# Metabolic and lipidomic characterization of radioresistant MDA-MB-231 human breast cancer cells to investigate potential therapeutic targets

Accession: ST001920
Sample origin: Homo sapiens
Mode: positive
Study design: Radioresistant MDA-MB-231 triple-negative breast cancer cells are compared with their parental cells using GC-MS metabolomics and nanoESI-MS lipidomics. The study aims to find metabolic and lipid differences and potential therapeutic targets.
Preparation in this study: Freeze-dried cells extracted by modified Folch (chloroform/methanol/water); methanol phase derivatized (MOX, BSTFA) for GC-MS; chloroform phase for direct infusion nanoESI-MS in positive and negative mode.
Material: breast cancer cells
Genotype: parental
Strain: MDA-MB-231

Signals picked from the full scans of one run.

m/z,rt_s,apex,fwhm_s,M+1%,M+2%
732.5,1,7.1e4,2,-,-
760.6,2,1.1e5,1,-,-
789.2,2,3.4e4,3,-,-
799.9,2,3.3e4,5,-,-
785.7,2,3.8e4,4,-,-
758.7,2,3.8e4,2,-,-
787.9,2,5.8e4,2,-,-
1012.4,2,8.0e4,5,-,-
720.7,2,3.5e4,1,-,-
782.6,3,3.5e4,3,-,-
733.5,3,3.7e4,4,-,-
802.2,3,5.4e4,1,-,-
818.2,3,3.6e4,4,-,-
594.2,3,3.5e4,6,-,-
732.6,3,6.3e4,4,-,-
801.1,3,6.5e4,4,-,-
761.9,4,4.5e4,1,-,-
800.5,4,4.9e4,2,-,-
818.5,4,4.0e4,3,-,-
506.6,4,1.3e5,4,-,-
1012.8,5,4.8e4,4,-,-
802.7,5,7.8e4,5,-,-
1013.5,5,3.9e4,5,43,-
609.0,5,3.5e4,4,-,-
761.5,5,5.9e4,2,-,-
819.1,5,5.8e4,2,65,-
1010.7,5,5.6e4,3,-,-
608.9,5,3.3e4,1,-,-
1010.3,5,4.0e4,5,-,-
758.6,5,4.0e4,7,-,-
804.2,6,5.1e4,4,-,-
761.1,6,3.4e4,1,-,-
1012.2,6,8.3e4,5,-,-
1010.9,6,6.2e4,1,-,-
1011.1,6,7.5e4,1,-,-
786.2,6,5.4e4,2,-,-
746.5,6,4.5e4,9,-,-
720.2,6,3.3e4,3,-,-
787.8,6,6.2e4,3,-,-
760.7,6,9.8e4,1,-,-
1013.3,7,4.5e4,2,-,-
759.0,7,3.5e4,8,-,-
820.2,7,3.4e4,4,-,-
786.6,7,9.5e4,11,-,-
804.2,7,5.3e4,3,42,-
761.5,7,5.8e4,6,-,-
734.6,7,3.8e4,10,-,-
1009.4,7,3.3e4,6,-,-
800.4,7,4.6e4,2,-,-
611.2,7,3.5e4,7,-,-
1012.4,7,7.6e4,6,58,-
800.1,7,3.4e4,2,-,-
803.6,7,5.8e4,2,-,-
1012.7,8,5.6e4,5,79,-
732.5,8,6.3e4,6,-,-
1009.4,8,3.7e4,2,-,-
819.1,8,5.1e4,2,-,-
782.6,8,3.5e4,6,-,-
507.6,8,5.1e4,12,-,-
720.4,9,4.1e4,4,-,-
611.1,9,3.7e4,4,-,-
760.5,9,1.1e5,7,-,-
758.6,9,4.5e4,4,-,-
784.7,9,3.5e4,9,-,-
800.7,10,7.1e4,5,-,-
733.6,10,3.6e4,9,-,-
819.6,10,3.6e4,3,-,-
803.3,10,8.5e4,9,-,-
761.5,10,5.5e4,9,-,-
610.6,10,3.7e4,4,-,-
720.4,10,3.9e4,6,67,-
608.8,10,3.5e4,10,-,-
788.7,10,5.2e4,6,-,-
1010.5,10,3.8e4,4,-,-
802.9,10,8.8e4,13,-,-
802.4,10,6.3e4,9,-,-
819.0,11,6.4e4,9,-,-
1011.6,11,9.4e4,6,-,-
720.7,11,3.4e4,1,-,-
732.6,11,6.3e4,4,-,-
1013.7,11,3.5e4,3,41,-
761.2,11,4.2e4,2,-,-
563.2,11,3.4e4,9,-,-
802.6,11,7.1e4,2,-,-
801.9,11,5.4e4,11,-,-
1013.3,11,5.2e4,3,-,-
758.5,11,4.5e4,6,-,-
804.5,11,4.0e4,7,-,-
761.5,12,6.1e4,9,-,-
610.9,12,3.7e4,5,-,-
805.0,12,3.6e4,8,-,-
506.6,12,1.2e5,11,-,-
800.9,12,7.0e4,12,-,-
1012.8,12,5.1e4,3,-,-
733.6,12,3.3e4,5,-,-
785.9,13,4.2e4,7,-,-
787.9,13,6.8e4,14,-,-
819.5,13,4.0e4,1,-,-
760.5,13,1.1e5,5,-,-
784.6,13,3.5e4,9,70,-
507.4,14,3.2e4,1,-,-
782.6,14,3.7e4,6,-,-
788.2,14,5.4e4,5,-,-
594.4,14,3.5e4,7,-,-
1010.5,14,4.3e4,6,-,-
758.6,14,4.0e4,7,-,-
594.8,14,3.4e4,12,-,-
732.5,14,6.6e4,3,-,-
610.7,14,4.3e4,14,-,-
820.0,14,3.6e4,14,-,-
803.0,15,8.2e4,13,-,-
818.4,15,4.5e4,6,-,-
802.6,15,7.4e4,6,-,-
1012.4,15,7.9e4,5,53,-
507.6,15,4.7e4,12,46,28
762.7,15,3.4e4,3,42,-
733.5,15,3.3e4,3,-,-
720.5,15,3.9e4,9,-,-
759.3,15,3.4e4,10,-,-
609.0,16,3.5e4,10,-,-
746.6,16,3.5e4,5,-,-
610.1,16,3.3e4,10,-,-
1011.0,16,7.1e4,1,-,-
610.0,16,3.3e4,7,-,-
782.6,17,3.6e4,5,-,-
804.2,17,5.2e4,9,-,-
800.1,17,3.5e4,3,-,-
1010.7,17,4.7e4,2,-,-
506.6,17,1.1e5,1,-,-
761.5,17,5.4e4,7,58,-
746.6,17,3.5e4,6,-,-
1010.9,18,7.9e4,3,98,-
788.4,18,5.6e4,8,-,-
820.1,18,3.8e4,13,-,-
1013.6,18,4.0e4,3,-,-
734.6,18,3.3e4,6,-,-
506.6,19,1.0e5,2,-,-
1010.4,19,3.6e4,2,-,-
1013.3,19,5.1e4,9,-,-
611.2,19,3.2e4,7,-,-
801.9,19,4.8e4,5,-,-
818.5,19,4.1e4,2,-,-
802.2,19,6.9e4,12,-,-
610.4,19,3.7e4,5,-,-
801.1,19,6.2e4,6,-,-
1011.6,20,8.6e4,3,-,-
761.7,20,5.5e4,1,-,-
789.0,20,4.3e4,9,-,-
594.9,20,3.6e4,10,-,-
787.3,20,8.3e4,7,-,-
507.7,20,3.9e4,1,-,-
592.9,20,3.3e4,6,-,-
720.5,20,3.9e4,3,-,-
800.7,20,6.2e4,7,-,-
734.6,20,3.7e4,2,59,-
787.7,20,7.5e4,9,63,-
760.6,20,1.1e5,1,-,-
758.6,21,4.1e4,5,-,-
578.7,21,4.0e4,8,-,-
595.0,21,3.5e4,3,-,-
1009.5,21,3.5e4,9,93,-
1013.2,21,4.2e4,6,-,-
732.5,21,6.5e4,13,-,-
819.6,21,4.4e4,6,-,-
759.9,21,4.3e4,2,-,-
801.4,21,5.6e4,10,-,-
818.5,21,4.1e4,9,-,-
762.6,21,3.4e4,4,-,-
800.4,21,4.9e4,3,-,-
1011.5,22,9.2e4,1,87,-
758.5,22,3.6e4,3,-,-
733.5,22,3.8e4,16,-,-
761.5,22,5.5e4,4,-,-
788.9,22,4.6e4,1,-,-
818.3,22,3.2e4,6,-,-
1010.4,22,3.8e4,2,-,-
1010.2,22,3.4e4,3,-,-
784.4,22,3.8e4,7,-,-
506.6,22,1.2e5,5,-,-
787.1,22,8.8e4,2,-,-
804.5,22,4.0e4,1,-,-
610.8,22,3.3e4,8,-,-
802.3,23,6.7e4,6,-,-
1012.3,23,6.8e4,6,63,-
819.1,23,5.2e4,18,69,-
720.4,23,3.6e4,7,-,-
786.8,23,1.0e5,7,55,-
594.7,23,4.3e4,6,-,-
789.3,23,3.7e4,7,-,-
507.6,23,6.2e4,1,-,-
782.7,23,3.3e4,4,-,-
746.5,24,3.2e4,6,-,-
803.6,24,6.1e4,6,58,-
608.6,24,3.3e4,7,-,-
758.5,24,3.7e4,9,-,-
760.6,24,1.1e5,8,-,-
1010.7,24,4.5e4,2,-,-
803.1,25,8.2e4,7,-,-
609.1,25,3.5e4,12,-,-
786.9,25,7.6e4,2,-,-
800.9,25,6.2e4,2,-,-
800.0,25,3.5e4,6,-,-
760.6,25,1.1e5,3,-,-
1010.4,25,3.9e4,6,-,-
782.4,25,3.4e4,2,-,-
506.6,26,1.2e5,15,-,-
1011.4,26,1.0e5,10,73,-
788.9,26,3.8e4,1,-,-
732.5,26,6.1e4,4,-,-
786.0,26,4.0e4,3,-,-
594.9,26,4.0e4,9,-,-
734.5,26,3.8e4,8,-,-
802.7,26,7.7e4,7,-,-
1013.4,26,4.8e4,8,-,-
746.5,26,3.6e4,3,-,-
802.3,27,5.2e4,1,-,-
507.6,27,4.7e4,6,46,-
800.3,27,3.7e4,1,-,-
720.5,27,3.6e4,7,52,-
762.5,27,3.4e4,7,-,-
786.5,27,1.0e5,5,77,-
532.1,27,3.3e4,6,-,-
820.0,27,3.5e4,14,-,-
784.6,27,3.4e4,13,-,-
787.9,28,6.5e4,13,-,-
788.5,28,5.5e4,12,-,-
610.8,28,3.8e4,9,-,-
801.5,28,5.1e4,3,-,-
746.5,28,3.5e4,2,-,-
782.5,28,3.4e4,4,-,-
816.9,28,3.6e4,3,-,-
609.0,28,3.3e4,11,-,-
1010.9,28,7.7e4,3,-,-
734.5,28,3.7e4,3,49,-
800.9,28,6.5e4,16,-,-
788.0,28,5.0e4,1,-,-
1013.6,28,3.5e4,1,58,-
1009.2,28,3.3e4,5,-,-
800.7,29,7.3e4,7,-,-
1012.2,29,6.9e4,3,-,-
819.4,29,4.7e4,8,-,-
507.7,29,3.9e4,1,-,-
802.1,29,6.2e4,14,-,-
1013.0,29,3.9e4,4,-,-
803.1,29,8.6e4,23,-,-
800.2,29,4.0e4,5,-,-
608.8,29,3.4e4,3,-,-
595.2,30,3.6e4,6,-,-
786.9,30,8.7e4,12,-,-
819.2,30,5.3e4,15,-,-
804.1,30,5.2e4,10,-,-
746.5,30,3.6e4,7,-,-
758.6,30,5.1e4,13,-,-
803.3,30,7.0e4,2,74,-
594.9,30,3.4e4,12,-,-
801.1,30,6.6e4,3,-,-
1013.3,31,4.0e4,2,-,-
720.4,31,3.7e4,5,-,-
761.6,31,5.7e4,8,-,-
732.7,31,5.7e4,1,-,-
734.6,31,3.7e4,5,-,-
720.4,32,4.5e4,4,53,-
1013.4,32,4.1e4,1,-,-
786.0,32,4.7e4,3,-,-
1011.8,32,6.4e4,2,-,-
782.6,32,3.8e4,3,-,-
758.8,33,3.7e4,6,-,-
734.5,33,3.4e4,5,-,-
610.8,33,3.7e4,12,-,-
592.8,33,3.5e4,8,-,-
803.4,33,7.7e4,6,-,-
800.4,33,4.2e4,1,-,-
760.6,33,1.3e5,6,-,-
818.8,33,5.0e4,12,-,-
1013.2,33,4.3e4,7,-,-
820.1,33,3.4e4,10,-,-
732.5,34,6.6e4,8,-,-
507.6,34,6.4e4,4,-,-
611.0,34,4.1e4,4,-,-
1011.4,34,1.1e5,17,-,-
787.3,34,9.8e4,12,-,-
800.4,34,5.1e4,4,-,-
819.5,34,4.2e4,1,-,-
1013.1,34,3.5e4,1,-,-
761.2,34,4.2e4,1,-,-
784.6,34,3.3e4,7,-,-
787.3,35,8.4e4,1,-,-
578.9,35,4.0e4,8,51,-
786.2,35,5.0e4,1,-,-
594.9,35,3.7e4,6,-,-
610.7,35,3.6e4,4,-,-
801.1,35,6.2e4,5,-,-
761.5,35,5.8e4,6,-,-
789.0,35,3.8e4,4,-,-
732.5,35,6.7e4,3,-,-
734.5,35,3.4e4,5,-,-
1012.5,35,7.3e4,2,-,-
1010.5,35,3.9e4,3,-,-
819.0,35,5.3e4,8,-,-
746.5,36,3.6e4,9,-,-
1012.7,36,6.2e4,2,-,-
720.4,36,3.5e4,12,65,-
732.1,36,4.1e4,1,-,-
720.7,36,3.7e4,4,62,-
610.1,36,3.5e4,1,-,-
786.6,36,9.4e4,9,-,-
1011.7,36,7.6e4,1,-,-
762.7,36,3.3e4,2,-,-
802.4,37,8.1e4,15,-,-
788.5,37,5.6e4,11,-,-
787.0,37,8.2e4,11,-,-
1010.9,37,7.2e4,1,-,-
761.5,37,5.5e4,4,47,-
800.8,37,6.3e4,6,-,-
802.9,37,8.3e4,13,-,-
760.6,37,1.1e5,11,-,-
786.3,37,6.6e4,0,-,-
732.5,38,5.8e4,3,-,-
733.6,39,3.7e4,13,-,-
594.8,39,4.5e4,10,-,-
609.1,39,3.6e4,6,-,-
804.0,39,6.5e4,8,-,-
507.6,39,4.7e4,8,-,-
610.6,39,3.8e4,14,-,-
758.6,39,4.8e4,7,-,-
787.8,40,6.6e4,15,-,-
761.8,40,4.8e4,1,-,-
734.6,40,3.9e4,8,-,-
1013.6,40,3.7e4,4,-,-
788.6,40,4.9e4,11,-,-
817.1,40,3.4e4,12,-,-
563.2,40,3.4e4,8,-,-
761.5,40,6.5e4,5,-,-
800.2,40,3.3e4,3,-,-
786.8,41,9.0e4,10,-,-
819.2,41,5.3e4,6,-,-
818.6,41,4.8e4,2,-,-
804.1,41,5.0e4,10,-,-
1011.5,41,8.2e4,1,-,-
1010.9,41,5.3e4,1,-,-
610.8,41,3.9e4,10,-,-
732.5,41,6.1e4,6,-,-
1010.5,41,4.0e4,4,-,-
803.0,42,8.3e4,5,-,-
819.0,42,5.5e4,8,-,-
786.7,42,9.2e4,4,-,-
820.2,42,3.5e4,12,-,-
610.3,42,3.4e4,4,-,-
506.6,42,1.2e5,6,-,-
1013.2,42,4.7e4,13,-,-
1012.9,42,4.2e4,1,-,-
733.5,42,3.8e4,8,-,-
802.0,42,5.0e4,8,-,-
1011.9,43,7.7e4,6,-,-
732.7,43,5.1e4,1,-,-
818.6,43,4.7e4,4,-,-
507.6,43,4.6e4,3,-,-
746.5,43,3.5e4,6,-,-
818.9,43,5.1e4,10,-,-
788.9,43,4.1e4,5,-,-
819.6,43,3.8e4,3,-,-
782.7,43,3.4e4,5,-,-
1011.4,43,9.1e4,3,-,-
786.0,43,4.4e4,3,-,-
594.8,43,3.6e4,15,-,-
1010.6,44,4.5e4,2,-,-
808.6,44,3.3e4,8,-,-
1012.3,44,7.4e4,9,59,-
1012.3,44,7.6e4,17,58,-
784.8,44,3.9e4,11,-,-
608.7,44,3.8e4,6,-,-
800.7,44,6.0e4,4,-,-
758.7,44,3.5e4,5,-,-
762.5,44,3.3e4,4,-,-
787.7,45,8.4e4,13,-,-
1011.4,45,9.9e4,6,-,-
761.5,45,6.3e4,8,-,-
761.8,45,5.5e4,1,-,-
1011.1,45,9.3e4,5,-,-
802.2,45,5.4e4,1,-,-
720.4,45,4.0e4,14,-,-
733.6,45,3.7e4,5,-,-
610.8,45,3.9e4,8,-,-
734.6,45,3.6e4,7,-,-
609.2,46,3.8e4,5,-,-
760.6,46,1.2e5,4,-,-
801.1,46,5.7e4,6,-,-
802.9,46,8.2e4,15,-,-
718.5,46,3.4e4,8,-,-
506.6,46,1.1e5,3,43,-
786.0,46,4.9e4,1,-,-
820.4,46,3.8e4,3,-,-
611.2,46,4.7e4,2,-,-
758.5,46,4.3e4,3,-,-
1010.8,46,5.1e4,1,-,-
1011.8,47,7.7e4,3,-,-
1009.1,47,4.6e4,2,-,-
784.6,47,3.3e4,2,-,-
819.6,47,3.7e4,2,-,-
732.5,47,7.4e4,14,-,-
